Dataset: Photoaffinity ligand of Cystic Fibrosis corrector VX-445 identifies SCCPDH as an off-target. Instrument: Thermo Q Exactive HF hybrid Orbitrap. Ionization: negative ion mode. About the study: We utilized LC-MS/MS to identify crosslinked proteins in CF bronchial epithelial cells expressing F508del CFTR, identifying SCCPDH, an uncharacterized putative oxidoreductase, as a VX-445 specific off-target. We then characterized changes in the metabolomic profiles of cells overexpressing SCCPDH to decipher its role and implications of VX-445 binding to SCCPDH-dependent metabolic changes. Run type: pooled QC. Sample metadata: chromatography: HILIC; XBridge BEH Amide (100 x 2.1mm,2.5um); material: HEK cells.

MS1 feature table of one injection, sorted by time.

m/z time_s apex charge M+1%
146.965 1135 8.8e4 - -
190.928 1136 5.9e4 - -
107.025 1136 5.3e4 1 7
89.024 1137 1.6e5 - -
91.030 1139 3.5e4 - -
78.959 1140 8.0e4 - -
134.046 1140 6.3e4 - -
78.959 1142 8.4e4 - -
174.955 1144 1.8e5 - -
132.867 1145 1.3e5 - -
112.985 1145 2.5e5 - -
134.046 1145 6.4e4 - -
90.010 1146 5.9e4 - -
132.867 1148 1.4e5 - -
146.965 1148 8.5e4 - -
89.024 1150 1.7e5 - -
107.025 1150 6.2e4 - -
90.010 1150 5.6e4 - -
104.025 1150 4.9e4 - -
96.969 1150 2.2e5 - -
112.985 1151 2.4e5 - -
132.867 1151 1.2e5 - -
78.959 1152 8.1e4 - -
106.040 1152 5.7e4 - -
132.867 1153 1.3e5 - -
91.030 1153 3.5e4 - -
89.024 1153 1.6e5 - -
134.046 1154 6.0e4 - -
96.969 1154 2.2e5 - -
89.024 1155 1.7e5 - -
174.955 1156 1.7e5 - -
191.019 1159 4.1e4 - -
107.024 1159 5.9e4 - -
89.024 1159 1.6e5 - -
132.867 1159 1.4e5 - -
90.010 1159 5.8e4 - -
134.046 1161 6.5e4 - -
104.025 1162 4.4e4 - -
107.025 1163 5.3e4 - -
96.969 1164 2.2e5 - -
78.959 1164 7.9e4 - -
132.867 1164 1.3e5 - -
190.928 1167 5.5e4 - -
112.985 1167 2.5e5 - -
174.955 1167 1.7e5 - -
78.959 1168 7.4e4 - -
107.025 1168 5.7e4 - -
132.867 1169 1.3e5 - -
112.985 1170 2.5e5 - -
89.024 1171 1.7e5 - -
134.046 1172 6.0e4 - -
146.965 1174 9.3e4 - -
90.010 1176 5.6e4 - -
90.010 1177 5.3e4 - -
89.024 1179 1.6e5 - -
134.046 1179 6.0e4 - -
146.965 1180 9.0e4 - -
109.040 1182 4.2e4 - -
106.040 1182 8.0e4 1 5
146.938 1182 3.6e4 - -
96.970 1185 2.1e5 - -
90.010 1185 5.8e4 - -
134.046 1185 6.2e4 - -
112.985 1185 2.5e5 - -
190.928 1186 5.5e4 - -
132.867 1187 1.2e5 - -
90.010 1187 5.4e4 - -
78.959 1187 7.7e4 - -
174.955 1189 1.6e5 - -
90.010 1189 5.4e4 - -
91.030 1190 3.2e4 - -
132.867 1190 1.3e5 - -
78.959 1191 7.0e4 - -
89.024 1194 1.6e5 - -
78.959 1194 7.5e4 - -
146.965 1196 9.2e4 - -
90.010 1199 5.8e4 - -
107.025 1199 5.1e4 - -
134.046 1199 5.9e4 1 7
174.955 1201 1.6e5 - -
96.970 1203 2.1e5 - -
190.928 1204 5.4e4 - -
134.046 1205 5.8e4 - -
107.025 1205 5.7e4 - -
174.955 1206 1.5e5 - -
146.965 1209 8.9e4 - -
96.969 1210 2.0e5 - -
91.030 1210 3.4e4 - -
89.024 1212 1.5e5 - -
132.867 1213 1.3e5 - -
190.928 1214 5.4e4 - -
90.010 1215 5.5e4 - -
174.955 1215 1.5e5 - -
89.024 1215 1.6e5 - -
107.025 1219 5.6e4 1 7
174.955 1223 1.5e5 - -
96.970 1223 2.0e5 - -
134.046 1224 6.0e4 - -
95.025 1227 3.9e4 - -
78.959 1227 7.5e4 - -
